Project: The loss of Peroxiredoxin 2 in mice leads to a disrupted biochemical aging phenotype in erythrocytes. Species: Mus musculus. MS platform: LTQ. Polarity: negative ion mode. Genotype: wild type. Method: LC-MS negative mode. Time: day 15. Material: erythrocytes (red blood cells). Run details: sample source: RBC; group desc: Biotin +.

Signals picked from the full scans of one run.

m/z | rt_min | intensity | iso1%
451.7 | 4.54 | 2.1e3 | -
355.0 | 4.54 | 2.0e3 | -
224.1 | 4.54 | 1.9e3 | -
462.4 | 4.54 | 1.9e3 | -
386.3 | 4.54 | 1.7e3 | -
460.8 | 4.54 | 1.6e3 | -
453.8 | 4.54 | 1.4e3 | -
567.7 | 4.54 | 1.3e3 | -
388.1 | 4.54 | 1.3e3 | -
228.4 | 4.55 | 1.1e4 | -
250.2 | 4.55 | 3.6e3 | -
433.0 | 4.55 | 2.4e3 | -
506.9 | 4.55 | 2.2e3 | -
348.7 | 4.55 | 1.9e3 | -
516.3 | 4.55 | 1.6e3 | -
463.7 | 4.55 | 1.6e3 | -
402.6 | 4.55 | 1.6e3 | -
274.2 | 4.55 | 1.5e3 | -
349.3 | 4.55 | 1.3e3 | -
174.3 | 4.56 | 1.3e4 | -
441.8 | 4.56 | 1.7e3 | -
517.5 | 4.56 | 1.4e3 | -
607.7 | 4.56 | 1.3e3 | -
144.3 | 4.56 | 7.8e3 | -
371.8 | 4.56 | 1.5e3 | -
302.2 | 4.56 | 1.5e3 | -
425.6 | 4.56 | 1.4e3 | -
446.6 | 4.56 | 1.3e3 | -
327.3 | 4.57 | 3.2e3 | -
429.2 | 4.57 | 2.2e3 | -
704.9 | 4.57 | 2.1e3 | 56
268.2 | 4.57 | 2.1e3 | -
590.4 | 4.57 | 1.9e3 | -
376.6 | 4.57 | 1.6e3 | -
397.7 | 4.57 | 1.5e3 | -
377.8 | 4.57 | 1.4e3 | -
498.5 | 4.57 | 1.3e3 | -
484.6 | 4.58 | 2.7e3 | 29
301.2 | 4.58 | 2.7e3 | -
476.0 | 4.58 | 2.7e3 | -
242.2 | 4.58 | 2.7e3 | -
392.5 | 4.58 | 2.0e3 | -
404.4 | 4.58 | 1.8e3 | -
615.5 | 4.58 | 1.7e3 | -
577.7 | 4.58 | 1.7e3 | -
419.4 | 4.58 | 1.5e3 | -
370.8 | 4.59 | 3.5e3 | -
240.2 | 4.59 | 2.6e3 | -
367.5 | 4.59 | 2.1e3 | -
332.3 | 4.59 | 2.1e3 | -
493.0 | 4.59 | 1.9e3 | -
432.5 | 4.59 | 1.8e3 | -
501.3 | 4.59 | 1.7e3 | -
407.8 | 4.59 | 1.7e3 | -
303.5 | 4.59 | 1.6e3 | -
515.5 | 4.59 | 1.6e3 | -
466.3 | 4.59 | 1.5e3 | -
399.6 | 4.59 | 1.5e3 | -
525.6 | 4.59 | 1.4e3 | -
673.2 | 4.59 | 3.1e3 | -
456.7 | 4.59 | 3.0e3 | -
265.1 | 4.59 | 2.7e3 | -
331.3 | 4.59 | 2.5e3 | -
674.3 | 4.59 | 2.4e3 | 54
450.7 | 4.59 | 2.1e3 | -
474.8 | 4.59 | 2.0e3 | -
427.4 | 4.59 | 1.7e3 | -
421.6 | 4.59 | 1.6e3 | -
701.2 | 4.59 | 1.3e3 | -
447.5 | 4.59 | 1.3e3 | -
448.6 | 4.59 | 1.3e3 | -
372.0 | 4.60 | 2.9e3 | -
321.4 | 4.60 | 2.5e3 | -
348.3 | 4.60 | 2.0e3 | -
470.0 | 4.60 | 1.8e3 | -
443.7 | 4.60 | 1.7e3 | -
480.5 | 4.60 | 1.5e3 | -
628.5 | 4.60 | 1.5e3 | -
344.2 | 4.60 | 1.5e3 | -
330.5 | 4.61 | 4.5e3 | -
313.3 | 4.61 | 4.5e3 | -
262.2 | 4.61 | 3.1e3 | -
363.5 | 4.61 | 2.4e3 | -
371.2 | 4.61 | 2.3e3 | -
500.5 | 4.61 | 2.0e3 | -
351.1 | 4.61 | 1.8e3 | -
488.5 | 4.61 | 1.8e3 | -
582.7 | 4.61 | 1.6e3 | -
572.8 | 4.61 | 1.5e3 | -
478.4 | 4.61 | 1.5e3 | -
382.5 | 4.61 | 1.5e3 | -
438.8 | 4.61 | 1.4e3 | -
452.9 | 4.61 | 1.4e3 | -
347.5 | 4.61 | 1.4e3 | -
481.8 | 4.61 | 1.4e3 | -
608.5 | 4.61 | 1.3e3 | -
366.4 | 4.61 | 1.3e3 | -
476.7 | 4.62 | 2.0e3 | -
397.2 | 4.62 | 1.6e3 | -
462.8 | 4.62 | 1.6e3 | -
431.5 | 4.62 | 1.6e3 | -
510.5 | 4.62 | 1.4e3 | -
490.0 | 4.62 | 1.4e3 | -
315.8 | 4.62 | 1.4e3 | -
385.2 | 4.62 | 1.4e3 | -
858.8 | 4.62 | 4.8e3 | 33
450.0 | 4.62 | 2.0e3 | -
425.4 | 4.62 | 1.6e3 | -
260.3 | 4.62 | 1.4e3 | -
326.4 | 4.63 | 3.2e3 | -
373.1 | 4.63 | 3.0e3 | -
406.5 | 4.63 | 2.4e3 | -
405.1 | 4.63 | 2.2e3 | -
373.8 | 4.63 | 1.9e3 | -
388.7 | 4.63 | 1.7e3 | -
508.1 | 4.63 | 1.3e3 | -
399.1 | 4.64 | 2.8e3 | -
671.9 | 4.64 | 1.6e3 | -
377.0 | 4.65 | 5.8e3 | 37
329.3 | 4.65 | 5.4e3 | -
398.7 | 4.65 | 4.3e3 | -
586.8 | 4.65 | 3.0e3 | 46
314.5 | 4.65 | 2.9e3 | -
534.4 | 4.65 | 2.3e3 | -
565.9 | 4.65 | 2.2e3 | -
287.1 | 4.65 | 2.1e3 | -
338.5 | 4.65 | 2.0e3 | -
445.2 | 4.65 | 1.9e3 | -
875.6 | 4.65 | 1.8e3 | -
384.0 | 4.65 | 1.5e3 | -
310.3 | 4.65 | 1.4e3 | -
323.3 | 4.65 | 1.4e3 | -
488.9 | 4.65 | 1.3e3 | -
328.9 | 4.65 | 5.1e3 | -
386.8 | 4.65 | 2.8e3 | -
602.5 | 4.65 | 1.4e3 | -
650.3 | 4.65 | 1.4e3 | -
530.8 | 4.65 | 1.4e3 | -
337.2 | 4.65 | 1.3e3 | -
266.4 | 4.66 | 7.2e3 | -
416.8 | 4.66 | 3.0e3 | -
482.6 | 4.66 | 2.9e3 | -
549.8 | 4.66 | 1.6e3 | -
468.1 | 4.66 | 1.4e3 | -
521.8 | 4.66 | 1.4e3 | -
555.5 | 4.66 | 1.3e3 | -
200.1 | 4.67 | 6.6e3 | -
355.2 | 4.67 | 3.1e3 | -
464.0 | 4.67 | 2.2e3 | -
502.0 | 4.67 | 2.0e3 | -
540.3 | 4.67 | 1.9e3 | -
704.1 | 4.67 | 1.7e3 | -
518.8 | 4.67 | 1.6e3 | -
359.3 | 4.67 | 1.5e3 | -
648.3 | 4.67 | 1.4e3 | -
596.8 | 4.67 | 1.4e3 | -
554.7 | 4.67 | 1.4e3 | -
288.9 | 4.68 | 1.2e4 | -
415.2 | 4.68 | 3.3e3 | -
502.4 | 4.68 | 3.0e3 | -
206.1 | 4.68 | 2.7e3 | -
246.2 | 4.68 | 2.5e3 | -
460.6 | 4.68 | 2.3e3 | -
560.0 | 4.68 | 2.0e3 | -
434.4 | 4.68 | 1.9e3 | -
454.6 | 4.68 | 1.8e3 | -
631.6 | 4.68 | 1.6e3 | -
583.5 | 4.68 | 1.6e3 | -
684.4 | 4.68 | 1.5e3 | -
630.0 | 4.68 | 1.3e3 | -
418.3 | 4.68 | 7.3e3 | -
250.2 | 4.68 | 3.9e3 | -
273.0 | 4.68 | 2.8e3 | -
400.1 | 4.68 | 2.1e3 | -
276.1 | 4.68 | 1.8e3 | -
665.9 | 4.68 | 1.8e3 | -
332.7 | 4.68 | 1.7e3 | -
840.9 | 4.68 | 1.7e3 | -
546.0 | 4.68 | 1.5e3 | -
383.4 | 4.68 | 1.5e3 | -
424.4 | 4.68 | 1.3e3 | -
850.7 | 4.68 | 1.3e3 | -
326.1 | 4.69 | 2.5e3 | -
442.6 | 4.69 | 2.3e3 | -
348.5 | 4.69 | 2.2e3 | -
291.2 | 4.69 | 1.9e3 | -
302.7 | 4.69 | 1.8e3 | -
556.7 | 4.69 | 1.7e3 | -
535.6 | 4.69 | 1.5e3 | -
369.3 | 4.69 | 1.5e3 | -
379.5 | 4.69 | 1.3e3 | -
732.7 | 4.69 | 1.3e3 | -
330.7 | 4.70 | 6.4e3 | -
524.2 | 4.70 | 5.7e3 | 36
315.3 | 4.70 | 2.6e3 | -
392.6 | 4.70 | 2.4e3 | -
523.5 | 4.70 | 2.2e3 | -
577.2 | 4.70 | 2.2e3 | -
358.6 | 4.70 | 2.0e3 | -
290.0 | 4.70 | 1.9e3 | -
436.4 | 4.70 | 1.6e3 | -
619.3 | 4.70 | 1.6e3 | 62
490.8 | 4.70 | 1.6e3 | -
568.2 | 4.70 | 1.3e3 | -
504.4 | 4.71 | 3.9e3 | -
345.1 | 4.71 | 3.2e3 | 36
371.3 | 4.71 | 2.1e3 | -
609.9 | 4.71 | 1.8e3 | -
341.6 | 4.71 | 1.6e3 | -
360.6 | 4.71 | 1.6e3 | -
517.8 | 4.71 | 1.6e3 | -
633.5 | 4.71 | 1.3e3 | -
356.6 | 4.71 | 5.6e3 | -
343.2 | 4.71 | 3.0e3 | -
542.4 | 4.71 | 2.1e3 | -
429.2 | 4.71 | 1.8e3 | -
611.3 | 4.71 | 1.6e3 | 52
439.6 | 4.71 | 1.6e3 | -
410.5 | 4.71 | 1.5e3 | -
548.7 | 4.71 | 1.3e3 | -
374.9 | 4.72 | 2.7e3 | -
433.0 | 4.72 | 2.1e3 | -
376.1 | 4.72 | 1.7e3 | -
506.5 | 4.72 | 1.6e3 | -
460.0 | 4.72 | 1.4e3 | -
451.7 | 4.72 | 1.4e3 | -
613.8 | 4.72 | 1.3e3 | -
417.8 | 4.73 | 3.6e3 | -
310.6 | 4.73 | 3.3e3 | -
412.8 | 4.73 | 2.2e3 | -
272.4 | 4.73 | 2.2e3 | -
393.5 | 4.73 | 2.1e3 | -
546.9 | 4.73 | 1.5e3 | -
510.4 | 4.73 | 1.4e3 | -
427.0 | 4.73 | 1.4e3 | -
429.7 | 4.73 | 1.3e3 | -
288.2 | 4.74 | 2.8e3 | -
446.7 | 4.74 | 2.4e3 | -
592.0 | 4.74 | 2.3e3 | -
502.7 | 4.74 | 1.9e3 | -
461.4 | 4.74 | 1.8e3 | -
455.9 | 4.74 | 1.8e3 | -
321.4 | 4.74 | 1.7e3 | -
479.9 | 4.74 | 2.5e3 | -
442.0 | 4.74 | 1.8e3 | -
338.5 | 4.74 | 1.7e3 | -
432.1 | 4.74 | 1.7e3 | -
292.3 | 4.74 | 1.5e3 | -
552.7 | 4.74 | 1.5e3 | -
481.6 | 4.74 | 1.4e3 | -
541.5 | 4.74 | 1.3e3 | -
600.8 | 4.74 | 1.3e3 | -
391.0 | 4.74 | 1.3e3 | -
357.5 | 4.75 | 2.8e3 | -
286.4 | 4.75 | 2.8e3 | -
551.0 | 4.75 | 1.9e3 | -
403.1 | 4.75 | 1.8e3 | -
426.5 | 4.75 | 1.8e3 | -
468.8 | 4.75 | 1.3e3 | -
398.4 | 4.76 | 2.9e3 | -
405.7 | 4.76 | 1.8e3 | -
591.6 | 4.76 | 1.5e3 | -
533.2 | 4.76 | 1.5e3 | -
615.7 | 4.76 | 1.4e3 | -
445.6 | 4.77 | 2.4e3 | -
412.3 | 4.77 | 1.9e3 | -
517.2 | 4.77 | 1.8e3 | -
514.6 | 4.77 | 1.7e3 | -
437.7 | 4.77 | 1.6e3 | -
471.6 | 4.77 | 1.6e3 | -
438.6 | 4.77 | 1.3e3 | -
372.9 | 4.77 | 6.3e3 | -
436.8 | 4.77 | 2.6e3 | -
414.7 | 4.77 | 2.3e3 | -
501.9 | 4.77 | 2.1e3 | -
291.1 | 4.77 | 1.7e3 | -
431.3 | 4.77 | 1.6e3 | -
602.2 | 4.77 | 1.5e3 | -
354.5 | 4.77 | 1.4e3 | -
684.6 | 4.77 | 1.4e3 | -
420.3 | 4.77 | 1.4e3 | -
427.6 | 4.77 | 1.3e3 | -
395.8 | 4.78 | 2.8e3 | -
233.1 | 4.78 | 2.5e3 | -
419.2 | 4.78 | 2.4e3 | -
477.8 | 4.78 | 2.2e3 | -
341.2 | 4.78 | 2.1e3 | -
406.7 | 4.78 | 1.9e3 | -
433.5 | 4.78 | 1.8e3 | -
453.5 | 4.78 | 1.8e3 | -
670.3 | 4.78 | 1.7e3 | -
586.0 | 4.78 | 1.6e3 | -
493.7 | 4.78 | 1.6e3 | -
518.5 | 4.78 | 1.5e3 | -
475.5 | 4.78 | 1.4e3 | -
464.7 | 4.78 | 1.4e3 | -
428.7 | 4.78 | 1.4e3 | -
528.3 | 4.78 | 1.4e3 | -
650.3 | 4.78 | 1.4e3 | -
486.9 | 4.78 | 1.3e3 | -
385.7 | 4.78 | 1.3e3 | -
358.9 | 4.79 | 2.3e3 | -
392.8 | 4.79 | 2.2e3 | -
472.5 | 4.79 | 2.0e3 | -
401.7 | 4.79 | 2.0e3 | -
274.1 | 4.79 | 1.9e3 | -
492.7 | 4.79 | 1.9e3 | -
496.6 | 4.79 | 1.9e3 | -
478.6 | 4.79 | 1.8e3 | -
545.5 | 4.79 | 1.8e3 | -
415.4 | 4.79 | 1.6e3 | -
522.9 | 4.79 | 1.6e3 | -
454.5 | 4.79 | 1.5e3 | -
511.9 | 4.79 | 1.5e3 | -
707.9 | 4.79 | 1.4e3 | -
452.6 | 4.79 | 1.3e3 | -
526.5 | 4.79 | 1.3e3 | -
390.5 | 4.79 | 1.3e3 | -
524.0 | 4.80 | 3.6e3 | -
351.4 | 4.80 | 1.6e3 | -
547.7 | 4.80 | 1.5e3 | -
630.6 | 4.80 | 1.4e3 | -
600.1 | 4.80 | 1.4e3 | -
520.5 | 4.80 | 1.3e3 | -
457.5 | 4.80 | 1.3e3 | -
312.4 | 4.80 | 7.6e3 | -
413.4 | 4.80 | 3.1e3 | -
859.0 | 4.80 | 2.9e3 | 64
447.6 | 4.80 | 2.0e3 | -
308.5 | 4.80 | 1.9e3 | -
612.8 | 4.80 | 1.8e3 | -
428.0 | 4.80 | 1.8e3 | -
439.4 | 4.80 | 1.8e3 | -
447.1 | 4.80 | 1.8e3 | -
516.5 | 4.80 | 1.5e3 | -
605.9 | 4.80 | 1.5e3 | -
844.9 | 4.80 | 1.5e3 | -
347.1 | 4.80 | 1.5e3 | -
832.4 | 4.80 | 1.4e3 | -
382.0 | 4.81 | 4.1e3 | -
379.8 | 4.81 | 3.8e3 | -
286.7 | 4.81 | 3.6e3 | -
381.2 | 4.81 | 3.0e3 | -
524.7 | 4.81 | 2.4e3 | -
366.5 | 4.81 | 1.6e3 | -
361.3 | 4.81 | 1.5e3 | -
749.4 | 4.81 | 1.4e3 | -
144.3 | 4.82 | 7.8e3 | -
400.9 | 4.82 | 6.0e3 | -
440.8 | 4.82 | 4.9e3 | -
380.1 | 4.82 | 4.8e3 | -
367.7 | 4.82 | 3.1e3 | 40
441.6 | 4.82 | 2.8e3 | -
429.4 | 4.82 | 2.3e3 | -
442.4 | 4.82 | 2.1e3 | -
378.4 | 4.82 | 1.9e3 | -
415.8 | 4.82 | 1.6e3 | -
544.1 | 4.82 | 1.5e3 | -
383.9 | 4.82 | 1.4e3 | -
446.2 | 4.82 | 1.4e3 | -
385.2 | 4.82 | 1.3e3 | -
534.4 | 4.82 | 1.3e3 | -
418.0 | 4.83 | 4.6e3 | -
298.5 | 4.83 | 4.4e3 | -
315.2 | 4.83 | 3.1e3 | -
216.2 | 4.83 | 2.6e3 | -
443.5 | 4.83 | 2.4e3 | -
376.4 | 4.83 | 2.3e3 | -
391.8 | 4.83 | 1.8e3 | -
448.5 | 4.83 | 1.4e3 | -
299.3 | 4.83 | 1.5e4 | 25
242.5 | 4.83 | 8.0e3 | -
334.6 | 4.83 | 7.5e3 | -
418.6 | 4.83 | 4.1e3 | -
370.5 | 4.83 | 3.7e3 | -
296.3 | 4.83 | 2.5e3 | -
522.3 | 4.83 | 1.9e3 | -
671.0 | 4.83 | 1.9e3 | -
562.2 | 4.83 | 1.8e3 | -
796.6 | 4.83 | 1.6e3 | -
352.1 | 4.83 | 1.5e3 | -
679.8 | 4.83 | 1.5e3 | -
581.8 | 4.83 | 1.5e3 | -
408.7 | 4.83 | 1.5e3 | -
604.6 | 4.83 | 1.3e3 | -
122.3 | 4.84 | 9.8e3 | -
266.4 | 4.84 | 5.7e3 | -
273.0 | 4.84 | 2.8e3 | -
384.7 | 4.84 | 1.9e3 | -
388.2 | 4.84 | 1.8e3 | -
489.9 | 4.84 | 1.8e3 | -
624.0 | 4.84 | 1.6e3 | -
514.2 | 4.84 | 1.5e3 | -
500.5 | 4.84 | 1.4e3 | -
583.4 | 4.84 | 1.3e3 | -
488.6 | 4.84 | 1.3e3 | -
265.3 | 4.85 | 3.8e3 | -
442.9 | 4.85 | 3.0e3 | -
444.4 | 4.85 | 2.2e3 | -
338.3 | 4.85 | 2.1e3 | -
